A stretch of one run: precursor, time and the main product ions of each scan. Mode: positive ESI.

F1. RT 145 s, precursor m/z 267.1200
267.1186: 100 / 249.1121: 25 / 197.1261: 21 / 189.0379: 16 / 228.0649: 16 / 221.0905: 16 / 251.1189: 16 / 249.1427: 15 / 209.0790: 15 / 210.0506: 15 / 251.0936: 15 / 153.0564: 14 / 248.0984: 13 / 99.0373: 12 / 249.0717: 11 / 137.0548: 11 / 249.1849: 11 / 251.1409: 10 / 265.1414: 10 / 231.1459: 9 / 163.0753: 9 / 205.0442: 9 / 207.1427: 9 / 223.0909: 8 / 233.1181: 8 / 240.0467: 8 / 248.9303: 8 / 203.1437: 8

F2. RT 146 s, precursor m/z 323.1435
323.1482: 100 / 307.1448: 53 / 277.0333: 38 / 202.0864: 33 / 321.1266: 32 / 101.0652: 28 / 313.1279: 26 / 191.1384: 25 / 241.0166: 25 / 183.1078: 22 / 245.0276: 21 / 271.0203: 21 / 304.0498: 21 / 259.1025: 21 / 285.0490: 21 / 259.0063: 20 / 289.0574: 20 / 185.0695: 18 / 307.0819: 17 / 314.1013: 17 / 282.1380: 16 / 223.0909: 15 / 291.0789: 15 / 265.1043: 14 / 305.1412: 14 / 142.9549: 12 / 307.1203: 12 / 308.1508: 12

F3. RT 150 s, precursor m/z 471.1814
471.1844: 100 / 234.0852: 49 / 409.1351: 33 / 336.2301: 31 / 283.0789: 30 / 251.1000: 28 / 172.1109: 27 / 374.6901: 27 / 382.1163: 27 / 428.9627: 27 / 299.1458: 26 / 464.2233: 26 / 235.0938: 25 / 283.1454: 24 / 229.0435: 23 / 247.0832: 23 / 315.1046: 23 / 358.1730: 23 / 434.1340: 23 / 253.1333: 21 / 283.1514: 21 / 253.0699: 21 / 309.1305: 21 / 277.1030: 20 / 339.0808: 19 / 373.1266: 19 / 421.0881: 19 / 427.0510: 19

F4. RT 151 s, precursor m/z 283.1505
283.1500: 100 / 265.1405: 23 / 124.1210: 8 / 81.0685: 8 / 151.0745: 8 / 247.1337: 7 / 125.0568: 7 / 180.0245: 7 / 266.1215: 7 / 281.1369: 7 / 95.0841: 6 / 151.0378: 6 / 205.0844: 6 / 124.0367: 6 / 268.0775: 6 / 225.1150: 6 / 265.0537: 6 / 266.1442: 6 / 184.1413: 6 / 233.0724: 6 / 243.0954: 5 / 123.0450: 5 / 227.0314: 5 / 229.1367: 5 / 177.1078: 5 / 187.1096: 5 / 223.0937: 5 / 249.1439: 5

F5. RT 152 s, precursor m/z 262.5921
251.0828: 100 / 260.0963: 31 / 158.9936: 30 / 189.1270: 25 / 149.0937: 21 / 193.0873: 21 / 245.0939: 21 / 156.0249: 20 / 98.9754: 20 / 109.0636: 20 / 173.1393: 20 / 206.0682: 20 / 161.0776: 19 / 167.0566: 19 / 195.0126: 19 / 218.0748: 19 / 246.0858: 18 / 188.9915: 17 / 75.9590: 17 / 100.9692: 17 / 111.0441: 17 / 141.9757: 17 / 145.9709: 17 / 237.0322: 17 / 166.0363: 16 / 177.0068: 16 / 201.1421: 16 / 243.1207: 16

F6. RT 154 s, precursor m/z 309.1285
309.1281: 100 / 117.0950: 31 / 307.1505: 20 / 200.0620: 18 / 241.9795: 16 / 282.9386: 16 / 208.0642: 15 / 166.0909: 15 / 165.0909: 14 / 251.0752: 14 / 151.1166: 14 / 291.1203: 13 / 265.1017: 13 / 275.2105: 13 / 286.8985: 13 / 220.0292: 12 / 283.0793: 12 / 290.1391: 12 / 248.1177: 12 / 261.0461: 12 / 109.0804: 11 / 206.0439: 11 / 249.1006: 11 / 157.0467: 11 / 293.2137: 11 / 103.0389: 10 / 205.0703: 10 / 171.1146: 10

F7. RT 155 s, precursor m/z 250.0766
250.0790: 100 / 201.0106: 28 / 193.0608: 23 / 87.0434: 18 / 202.0679: 16 / 219.0134: 16 / 237.0270: 16 / 247.0627: 15 / 107.0496: 14 / 115.0416: 14 / 242.0650: 12 / 109.0262: 11 / 109.0699: 11 / 159.0695: 11 / 194.0730: 11 / 146.0167: 10 / 192.0041: 10 / 203.0390: 10 / 121.1002: 10 / 171.0051: 10 / 184.0714: 10 / 188.9971: 10 / 248.0956: 10 / 100.9732: 9 / 185.0373: 9 / 101.0092: 9 / 177.0064: 9 / 182.9971: 9

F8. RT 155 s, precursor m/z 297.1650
297.1656: 100 / 279.0860: 26 / 266.3332: 19 / 203.0705: 18 / 159.0796: 17 / 193.0542: 17 / 191.1154: 17 / 230.0605: 16 / 85.0284: 16 / 245.1651: 16 / 279.1758: 16 / 168.1188: 15 / 197.0788: 15 / 97.0204: 15 / 135.0550: 15 / 281.1124: 15 / 250.0791: 14 / 138.0617: 13 / 248.0674: 13 / 172.0379: 13 / 173.0889: 13 / 245.1151: 13 / 279.1126: 13 / 162.9738: 12 / 233.1580: 12 / 105.0723: 12 / 121.0257: 12 / 167.1468: 12

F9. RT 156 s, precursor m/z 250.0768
250.0799: 100 / 193.0598: 19 / 107.0499: 18 / 202.0642: 17 / 204.0421: 17 / 176.0525: 17 / 204.9991: 17 / 133.0698: 16 / 141.0378: 16 / 183.0948: 16 / 84.9752: 15 / 127.0134: 15 / 205.0618: 15 / 216.9384: 15 / 219.0260: 15 / 193.0986: 14 / 97.0224: 14 / 144.9791: 14 / 189.0072: 14 / 194.0462: 13 / 201.0520: 13 / 98.9752: 13 / 181.0070: 13 / 229.0770: 13 / 201.0012: 12 / 237.0759: 12 / 244.1032: 12 / 142.9957: 12

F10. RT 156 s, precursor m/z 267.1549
267.1567: 100 / 181.0847: 9 / 131.0855: 8 / 232.1041: 8 / 251.1762: 8 / 225.0977: 8 / 194.1128: 8 / 222.0663: 7 / 109.0658: 7 / 184.0716: 7 / 203.1062: 7 / 231.0991: 7 / 187.1012: 7 / 207.1002: 6 / 167.1083: 6 / 194.0074: 6 / 141.0898: 5 / 169.0938: 5 / 265.1387: 5 / 197.0762: 4 / 221.1206: 4 / 249.1424: 4 / 223.0943: 4 / 249.1100: 4 / 265.1971: 4 / 238.1196: 3 / 256.1559: 3

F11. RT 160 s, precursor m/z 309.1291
309.1315: 100 / 234.0803: 15 / 193.1176: 13 / 307.1170: 13 / 291.1006: 12 / 186.0761: 12 / 270.0443: 11 / 207.1371: 11 / 95.0842: 10 / 287.0422: 10 / 123.1181: 10 / 251.1600: 10 / 162.0749: 9 / 181.1112: 9 / 188.0372: 8 / 251.0748: 8 / 165.1188: 7 / 175.0758: 7 / 175.1127: 7 / 205.1185: 7 / 249.1567: 7 / 269.0896: 7 / 115.0778: 7 / 226.1503: 7 / 293.1382: 7 / 218.8665: 6 / 247.0237: 6 / 228.1161: 6

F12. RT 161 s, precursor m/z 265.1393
265.1407: 100 / 207.0975: 39 / 229.0133: 23 / 110.9518: 14 / 172.0403: 14 / 189.1311: 14 / 137.0642: 13 / 189.0870: 13 / 165.0829: 12 / 236.0647: 12 / 230.0935: 12 / 247.0957: 12 / 105.0294: 11 / 146.9904: 11 / 237.0939: 11 / 95.0550: 10 / 248.0264: 10 / 249.1455: 10 / 251.0748: 10 / 131.0853: 10 / 209.1108: 10 / 249.1166: 10 / 149.0523: 9 / 208.0951: 9 / 128.9643: 9 / 169.0521: 9 / 204.0816: 9 / 141.0895: 8

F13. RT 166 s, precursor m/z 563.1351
563.1356: 100 / 321.1304: 63 / 323.1435: 52 / 351.1894: 33 / 267.1538: 32 / 301.0673: 29 / 133.0695: 25 / 365.0843: 25 / 407.0349: 24 / 339.1760: 23 / 343.1080: 23 / 189.0050: 21 / 319.1829: 21 / 334.0498: 21 / 338.1059: 21 / 176.1075: 21 / 260.0683: 21 / 297.0105: 21 / 325.1091: 21 / 380.1294: 21 / 193.9930: 20 / 249.1126: 20 / 305.1046: 20 / 337.0777: 20 / 307.1517: 19 / 335.1645: 19 / 445.1321: 19 / 219.0963: 18

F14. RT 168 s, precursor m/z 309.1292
309.1275: 100 / 299.0739: 35 / 261.0556: 34 / 275.1599: 32 / 266.0830: 31 / 307.1452: 31 / 221.1057: 29 / 267.0585: 28 / 238.1133: 26 / 292.1522: 26 / 293.0635: 26 / 181.0444: 25 / 156.1021: 24 / 197.0369: 23 / 245.0934: 23 / 203.0561: 22 / 245.0467: 22 / 248.1835: 22 / 305.1312: 22 / 236.0558: 21 / 291.1949: 21 / 293.1351: 21 / 298.0656: 21 / 144.1051: 20 / 211.0614: 20 / 215.0680: 20 / 233.1033: 20 / 274.0388: 20

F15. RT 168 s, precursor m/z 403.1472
113.0705: 100 / 251.0909: 35 / 248.0611: 31 / 302.0465: 31 / 153.0173: 28 / 279.1126: 28 / 130.0841: 27 / 205.0752: 27 / 165.0499: 25 / 267.1301: 25 / 367.2202: 25 / 189.0929: 24 / 167.0670: 23 / 245.0674: 23 / 322.0682: 23 / 337.1038: 22 / 307.1278: 21 / 309.1064: 21 / 225.1125: 19 / 181.0524: 18 / 223.0525: 18 / 249.0784: 18 / 253.1082: 18 / 356.0847: 18 / 319.1087: 17 / 201.0575: 15 / 351.2235: 15 / 401.2146: 15

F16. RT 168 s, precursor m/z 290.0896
171.0650: 100 / 272.0840: 100 / 290.0880: 95 / 236.0894: 90 / 173.0450: 87 / 233.0729: 87 / 269.1323: 87 / 205.0303: 85 / 273.1395: 85 / 186.0355: 82 / 228.9895: 79 / 283.0758: 77 / 281.0724: 74 / 185.0888: 72 / 243.0866: 67 / 264.0372: 67 / 275.1476: 64 / 285.1032: 64 / 235.0471: 62 / 232.0312: 59 / 205.1158: 56 / 213.9917: 54 / 271.0863: 54 / 137.0947: 51 / 141.0921: 51 / 170.0403: 51 / 158.9992: 44 / 209.1197: 44

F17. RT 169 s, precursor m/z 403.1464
113.0698: 100 / 181.0551: 28 / 114.0718: 27 / 326.6987: 26 / 136.0868: 25 / 181.0327: 25 / 323.0768: 24 / 189.0984: 23 / 325.1096: 23 / 203.1071: 20 / 181.1060: 19 / 170.0688: 18 / 393.7819: 18 / 241.1066: 18 / 316.0898: 18 / 81.0292: 16 / 259.1221: 16 / 261.0684: 16 / 267.0552: 16 / 344.0905: 16 / 360.1850: 16 / 228.0712: 15 / 313.1177: 15 / 337.1074: 15 / 338.0185: 15 / 353.1183: 15 / 233.0728: 14 / 302.0811: 14

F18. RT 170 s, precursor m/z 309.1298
309.1292: 100 / 307.1513: 71 / 123.0850: 36 / 299.0703: 35 / 290.1118: 31 / 143.0694: 31 / 149.0986: 29 / 307.1138: 29 / 246.1327: 28 / 289.0950: 27 / 109.0657: 25 / 273.0901: 25 / 287.1191: 25 / 123.0298: 24 / 150.0558: 23 / 266.1512: 23 / 241.1035: 22 / 163.0145: 21 / 201.0885: 21 / 219.0848: 21 / 275.1707: 21 / 151.0773: 20 / 102.0286: 19 / 145.0293: 19 / 167.0618: 19 / 261.0941: 19 / 263.1092: 19 / 271.0830: 19

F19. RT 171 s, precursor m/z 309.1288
309.1295: 100 / 290.0981: 24 / 307.1538: 20 / 267.0685: 17 / 183.0541: 17 / 241.1074: 15 / 251.0812: 14 / 291.1892: 14 / 127.1098: 14 / 293.1349: 13 / 177.0074: 13 / 127.0761: 12 / 200.9896: 12 / 231.1461: 12 / 257.1638: 12 / 93.0580: 11 / 167.1080: 11 / 248.1833: 11 / 282.9182: 11 / 237.0848: 10 / 289.0475: 10 / 203.1326: 10 / 141.0896: 9 / 275.1606: 9 / 191.0587: 9 / 271.0763: 9 / 291.1540: 7 / 270.0739: 6

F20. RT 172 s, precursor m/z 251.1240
251.1255: 100 / 198.0473: 28 / 235.0898: 26 / 232.1099: 25 / 185.0534: 22 / 216.9466: 22 / 219.0994: 20 / 159.1147: 20 / 197.0592: 20 / 193.0098: 19 / 234.9596: 18 / 173.0633: 16 / 200.0787: 16 / 233.1274: 15 / 234.9363: 15 / 249.1128: 14 / 226.0755: 12 / 233.1548: 12 / 235.0623: 12 / 201.0856: 11

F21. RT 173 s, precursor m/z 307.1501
307.1512: 100 / 277.0714: 15 / 181.0518: 14 / 245.1214: 14 / 232.9967: 12 / 294.0631: 12 / 139.0447: 11 / 238.8790: 11 / 182.0587: 10 / 257.0297: 10 / 219.0994: 10 / 227.0827: 9 / 151.0356: 9 / 205.0786: 9 / 158.9816: 9 / 275.0847: 9 / 284.0180: 9 / 249.1146: 8 / 98.9740: 8 / 185.1103: 8 / 305.2458: 8 / 218.9933: 7 / 253.0637: 7 / 265.0930: 7 / 289.1423: 7 / 291.1641: 7 / 278.0189: 7 / 273.1525: 6

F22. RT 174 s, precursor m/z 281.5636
181.0493: 100 / 237.0263: 91 / 265.1363: 44 / 270.0534: 41 / 151.0345: 37 / 98.9780: 29 / 239.0791: 23 / 182.0552: 23 / 279.0676: 23 / 223.1357: 22 / 185.0995: 22 / 267.0356: 22 / 270.9911: 21 / 278.0156: 21 / 181.0952: 20 / 201.0054: 19 / 220.0260: 19 / 225.1064: 19 / 271.1026: 19 / 142.0232: 18 / 184.1038: 18 / 191.1523: 18 / 226.9957: 18 / 177.0060: 17 / 147.1137: 16 / 197.1123: 16 / 219.0228: 16 / 219.1348: 16

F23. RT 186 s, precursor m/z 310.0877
310.0910: 100 / 293.1793: 59 / 308.1566: 49 / 263.0945: 48 / 142.0920: 47 / 166.0953: 47 / 164.9833: 45 / 228.0501: 45 / 124.9902: 43 / 247.0771: 42 / 156.1170: 41 / 227.1278: 41 / 227.0497: 40 / 121.0432: 38 / 189.1120: 37 / 291.0996: 37 / 163.0144: 36 / 170.0688: 36 / 281.1056: 35 / 91.0404: 34 / 221.0582: 34 / 224.0499: 33 / 152.0678: 32 / 176.0443: 32 / 182.0881: 32 / 191.0367: 32 / 224.9988: 32 / 277.0734: 32

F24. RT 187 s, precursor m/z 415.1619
415.1672: 100 / 263.0815: 86 / 245.0703: 57 / 227.0591: 31 / 275.0978: 25 / 209.0457: 24 / 387.6957: 23 / 198.0528: 19 / 189.1080: 18 / 363.2160: 18 / 407.1024: 18 / 171.0388: 18 / 184.0416: 18 / 373.9774: 17 / 228.0651: 16 / 169.1066: 15 / 172.1057: 15 / 225.0615: 15 / 413.1450: 15 / 109.0574: 15 / 153.0263: 15 / 257.0743: 15 / 264.0865: 15 / 165.0932: 14 / 229.1008: 14 / 247.0364: 14 / 170.0531: 14 / 336.1025: 14

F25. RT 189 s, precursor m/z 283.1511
283.1495: 100 / 99.0445: 58 / 111.0880: 35 / 183.0994: 33 / 231.0821: 28 / 265.1513: 27 / 127.0736: 26 / 181.0493: 24 / 165.1416: 23 / 183.0322: 23 / 235.0985: 22 / 127.1320: 21 / 162.9912: 21 / 223.0936: 21 / 85.0649: 20 / 180.0137: 20 / 279.0620: 20 / 164.0736: 20 / 236.0889: 20 / 217.0463: 18 / 179.0984: 17 / 229.1185: 17 / 181.9884: 16 / 189.0925: 16 / 200.0924: 16 / 261.0422: 16 / 177.0230: 15 / 207.1053: 15

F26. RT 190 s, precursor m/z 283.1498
283.1498: 100 / 219.1401: 28 / 239.0939: 27 / 99.0828: 26 / 164.0760: 25 / 187.1121: 25 / 253.1010: 25 / 107.0450: 24 / 109.1008: 23 / 183.0968: 22 / 163.1132: 21 / 162.9962: 20 / 226.9951: 19 / 265.1490: 19 / 151.0377: 18 / 184.1033: 18 / 199.1188: 18 / 209.1104: 18 / 247.1484: 18 / 259.0508: 18 / 262.0564: 18 / 123.0802: 17 / 165.0903: 17 / 281.1716: 17 / 256.0625: 17 / 265.0534: 17 / 193.1255: 16 / 252.0187: 14

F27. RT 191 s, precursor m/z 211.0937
211.0899: 100 / 149.0643: 25 / 81.0352: 22 / 200.0953: 22 / 95.0860: 22 / 193.0399: 22 / 204.0870: 21 / 157.0262: 20 / 191.0198: 20 / 97.0947: 19 / 138.0918: 19 / 172.0584: 19 / 105.0701: 18 / 179.0499: 18 / 192.0865: 18 / 97.0653: 16 / 178.1057: 16 / 105.0170: 16 / 107.0863: 16 / 115.0435: 16 / 100.0486: 15 / 161.0571: 15 / 209.0760: 15 / 134.9945: 14 / 106.0686: 14 / 150.0628: 14 / 179.0569: 14 / 201.0457: 14

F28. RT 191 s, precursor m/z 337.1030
337.1046: 100 / 335.1836: 50 / 319.1008: 42 / 137.0594: 26 / 248.1578: 26 / 294.1002: 26 / 174.0994: 24 / 265.1412: 22 / 301.1984: 22 / 177.1105: 22 / 184.0737: 22 / 297.0721: 19 / 317.1862: 19 / 179.1011: 19 / 233.0943: 19 / 254.9899: 17 / 295.1462: 17 / 169.0804: 16 / 251.1187: 16 / 225.1060: 16 / 256.0181: 16 / 263.0602: 15 / 335.1497: 15 / 222.9747: 14 / 240.0373: 14 / 263.1571: 13 / 267.0448: 12 / 221.1170: 11

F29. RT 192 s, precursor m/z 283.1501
283.1514: 100 / 267.1651: 24 / 184.0709: 22 / 97.0280: 21 / 98.9659: 21 / 165.0596: 20 / 186.0214: 19 / 141.0893: 17 / 177.0733: 17 / 183.1022: 17 / 181.0653: 16 / 209.1162: 16 / 235.0679: 16 / 187.0714: 15 / 119.0899: 15 / 123.0825: 15 / 95.0821: 14 / 264.0817: 14 / 95.0452: 14 / 221.1021: 14 / 197.0755: 13 / 222.0833: 13 / 266.1472: 13 / 206.1262: 13 / 151.0353: 12 / 207.1166: 12 / 218.0919: 12 / 207.1740: 12

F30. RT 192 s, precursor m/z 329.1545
329.1578: 100 / 311.1262: 58 / 211.0722: 52 / 312.1389: 24 / 212.0698: 18 / 327.2200: 17 / 268.0871: 17 / 293.1223: 17 / 178.0180: 16 / 229.1017: 16 / 313.1263: 16 / 257.0961: 16 / 327.1443: 16 / 81.0684: 15 / 185.1126: 15 / 313.0464: 15 / 327.1892: 15 / 253.1518: 14 / 237.1119: 13 / 172.9948: 13 / 203.0839: 13 / 277.1191: 13 / 292.9059: 13 / 85.0630: 12 / 219.1048: 12 / 227.1092: 12 / 237.1487: 12 / 267.1619: 12

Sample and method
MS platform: maXis
Sample: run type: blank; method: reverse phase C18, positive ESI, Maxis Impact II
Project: Lululemon clothes study
Repository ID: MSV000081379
